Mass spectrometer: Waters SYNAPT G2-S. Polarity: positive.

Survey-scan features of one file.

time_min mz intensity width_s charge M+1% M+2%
10.26 684.199 4.0e2 73 - - -
10.26 400.218 3.7e2 35 - - -
10.26 780.149 3.6e2 69 - - -
10.26 100.076 2.9e2 40 - - -
10.26 356.190 2.8e2 24 - - -
10.32 495.337 2.1e3 13 - - -
10.32 301.075 1.6e3 249 - - -
10.32 366.135 7.0e2 28 - - -
10.32 761.567 5.1e2 57 1 51 -
10.32 201.110 4.9e2 90 - - -
10.32 771.604 3.9e2 32 - - -
10.32 362.151 3.8e2 56 - - -
10.32 435.167 3.6e2 61 - - -
10.32 501.371 3.4e2 37 - - -
10.32 347.132 3.2e2 37 - - -
10.32 258.137 3.1e2 80 - - -
10.32 572.831 2.9e2 33 - - -
10.40 349.271 1.2e3 15 - - -
10.40 268.850 8.1e2 102 - - -
10.40 207.111 7.1e2 254 - - -
10.40 493.349 6.3e2 44 - - -
10.40 333.334 4.0e2 141 - - -
10.40 509.324 4.0e2 48 - - -
10.40 235.131 3.8e2 65 - - -
10.40 608.786 3.7e2 33 - - -
10.40 153.066 3.3e2 56 - - -
10.40 172.153 3.3e2 48 - - -
10.40 244.124 2.8e2 32 - - -
10.46 336.837 6.4e2 85 - - -
10.46 139.098 5.4e2 101 - - -
10.46 427.210 4.8e2 20 - - -
10.46 786.816 4.1e2 28 - - -
10.46 181.095 3.7e2 53 - - -
10.46 488.872 3.6e2 44 - - -
10.46 479.332 2.9e2 37 - - -
10.46 354.893 2.8e2 23 - - -
10.46 274.099 2.8e2 70 - - -
10.46 171.063 2.7e2 56 - - -
10.46 166.109 2.6e2 28 - - -
10.52 802.791 7.9e2 48 - - -
10.52 189.114 6.9e2 113 - - -
10.52 226.159 6.2e2 98 - - -
10.52 352.105 4.9e2 20 - - -
10.52 495.311 4.7e2 23 - - -
10.52 818.772 4.6e2 32 - - -
10.52 691.488 4.6e2 48 - - -
10.52 257.099 3.5e2 105 - - -
10.52 692.832 2.8e2 85 - - -
10.52 192.138 2.8e2 52 - - -
10.52 182.058 2.6e2 25 - - -
10.60 331.209 9.3e2 249 - - -
10.60 381.109 7.5e2 217 - - -
10.60 149.024 7.0e2 35 - - -
10.60 320.863 6.6e2 109 - - -
10.60 705.502 5.3e2 57 - - -
10.60 831.682 5.3e2 48 - - -
10.60 221.163 4.8e2 57 - - -
10.60 244.925 4.6e2 72 - - -
10.60 293.173 4.1e2 133 - - -
10.60 577.246 3.9e2 92 - - -
10.60 259.151 3.9e2 48 - - -
10.60 120.081 3.8e2 53 - - -
10.60 262.115 3.7e2 77 - - -
10.60 834.735 2.9e2 76 - - -
10.60 361.235 2.0e2 50 - - -
10.65 315.178 1.3e3 77 - - -
10.65 187.095 6.1e2 214 - - -
10.65 193.132 5.2e2 170 - - -
10.65 747.553 4.7e2 50 - - -
10.65 167.119 4.3e2 194 - - -
10.65 137.071 4.3e2 65 - - -
10.65 398.242 4.3e2 45 - - -
10.65 411.118 4.2e2 16 - - -
10.65 359.205 4.1e2 105 - - -
10.65 299.145 2.7e2 25 - - -
10.73 332.331 1.5e3 172 - - -
10.73 109.077 9.6e2 184 - - -
10.73 176.119 7.2e2 88 - - -
10.73 229.105 6.0e2 226 - - -
10.73 239.089 5.4e2 218 - - -
10.73 279.157 4.9e2 21 - - -
10.73 241.178 4.7e2 56 - - -
10.73 157.084 4.4e2 102 - - -
10.73 302.079 4.3e2 130 - - -
10.73 377.209 4.2e2 56 - - -
10.73 338.106 3.8e2 16 - - -
10.73 126.077 3.7e2 32 - - -
10.73 204.124 2.9e2 36 - - -
10.73 244.922 2.8e2 57 - - -
10.73 130.160 2.7e2 43 - - -
10.73 846.707 2.6e2 20 - - -
10.73 801.691 2.6e2 85 - - -
10.79 261.109 1.6e3 249 - - -
10.79 230.248 1.4e3 234 - - -
10.79 333.150 5.6e2 209 - - -
10.79 152.082 4.4e2 60 - - -
10.79 270.977 4.4e2 60 - - -
10.79 249.146 3.8e2 65 - - -
10.79 191.129 3.1e2 20 - - -
10.79 312.363 2.9e2 53 - - -
10.79 339.157 2.5e2 63 - - -
10.87 258.279 7.3e2 229 - - -
10.87 634.874 6.9e2 173 - - -
10.87 614.807 5.3e2 85 - - -
10.87 770.846 5.2e2 91 - - -
10.87 194.129 4.7e2 153 - - -
10.87 118.066 4.0e2 149 - - -
10.87 361.244 3.1e2 61 - - -
10.87 523.337 2.9e2 41 - - -
10.87 203.129 2.5e2 20 - - -
10.93 382.315 7.9e2 45 - - -
10.93 313.162 4.9e2 169 - - -
10.93 336.839 4.8e2 61 - - -
10.93 228.234 3.5e2 32 - - -
10.93 199.095 3.2e2 69 - - -
10.93 100.076 3.1e2 40 - - -
10.93 437.168 2.9e2 48 - - -
10.93 521.380 2.3e2 36 - - -
10.99 817.664 5.5e2 193 - - -
10.99 312.258 4.1e2 60 - - -
10.99 370.869 3.5e2 53 - - -
10.99 184.112 3.3e2 76 - - -
10.99 624.850 3.2e2 56 - - -
10.99 231.083 1.9e2 33 - - -
11.07 582.401 1.9e3 16 - - -
11.07 148.113 9.9e2 138 - - -
11.07 137.108 9.1e2 238 - - -
11.07 215.089 9.1e2 226 - - -
11.07 580.425 8.8e2 13 - - -
11.07 598.834 7.4e2 113 - - -
11.07 174.082 6.9e2 161 - - -
11.07 750.781 5.4e2 73 - - -
11.07 248.872 5.1e2 33 - - -
11.07 273.130 3.6e2 76 - - -
11.07 153.114 3.2e2 96 - - -
11.07 792.762 3.1e2 61 - - -
11.07 345.195 2.6e2 28 - - -
11.07 132.081 2.6e2 25 - - -
11.07 844.779 2.5e2 36 - - -
11.12 333.095 6.8e2 169 - - -
11.12 251.125 5.7e2 109 - - -
11.12 229.069 5.4e2 64 - - -
11.12 640.818 5.4e2 48 - - -
11.12 656.793 4.2e2 109 - - -
11.12 190.134 4.1e2 104 - - -
11.12 195.124 3.9e2 41 - - -
11.12 251.048 3.6e2 32 - - -
11.12 286.952 3.5e2 28 - - -
11.12 465.171 2.8e2 56 - - -
11.20 111.092 8.5e2 226 - - -
11.20 354.281 7.6e2 40 - - -
11.20 155.154 4.1e2 68 - - -
11.20 818.762 3.9e2 20 - - -
11.20 464.861 3.9e2 48 - - -
11.20 750.789 3.4e2 21 - - -
11.26 718.834 7.2e2 109 - - -
11.26 702.862 6.2e2 141 - - -
11.26 260.898 6.0e2 49 - - -
11.26 789.635 3.3e2 45 - - -
11.26 158.191 2.9e2 61 - - -
11.26 243.084 2.7e2 45 - - -
11.34 611.420 2.0e3 15 - - -
11.34 199.181 1.5e3 246 - - -
11.34 352.897 8.2e2 148 - - -
11.34 802.799 6.4e2 56 - - -
11.34 478.832 6.3e2 36 - - -
11.34 520.818 4.5e2 73 - - -
11.34 443.300 4.2e2 113 - - -
11.34 180.101 3.7e2 64 - - -
11.34 102.128 3.0e2 28 - - -
11.34 231.097 2.9e2 23 - - -
11.34 116.052 2.1e2 32 - - -
11.40 455.313 7.3e2 20 - - -
11.40 135.003 6.3e2 246 - - -
11.40 327.251 6.0e2 71 - - -
11.40 471.285 4.9e2 15 - - -
11.40 343.172 4.2e2 124 - - -
11.40 383.126 4.2e2 20 - - -
11.40 789.595 2.9e2 64 - - -
11.46 367.151 8.9e2 28 - - -
11.46 218.108 8.8e2 206 - - -
11.46 255.120 7.1e2 156 - - -
11.46 136.087 4.7e2 238 - - -
11.46 157.084 4.5e2 133 - - -
11.46 401.140 4.2e2 89 - - -
11.46 463.871 3.9e2 36 - - -
11.46 270.980 3.6e2 36 - - -
11.46 165.048 3.3e2 73 - - -
11.46 282.278 3.2e2 96 - - -
11.46 188.119 3.0e2 76 - - -
11.46 286.311 2.8e2 43 - - -
11.46 745.601 2.7e2 36 - - -
11.46 353.078 2.3e2 41 - - -
11.46 338.108 2.2e2 36 - - -
11.54 150.128 5.7e2 141 - - -
11.54 259.117 5.4e2 40 - - -
11.54 195.122 4.4e2 25 - - -
11.54 289.068 4.3e2 124 - - -
11.54 489.193 4.1e2 176 - - -
11.54 588.805 3.3e2 56 - - -
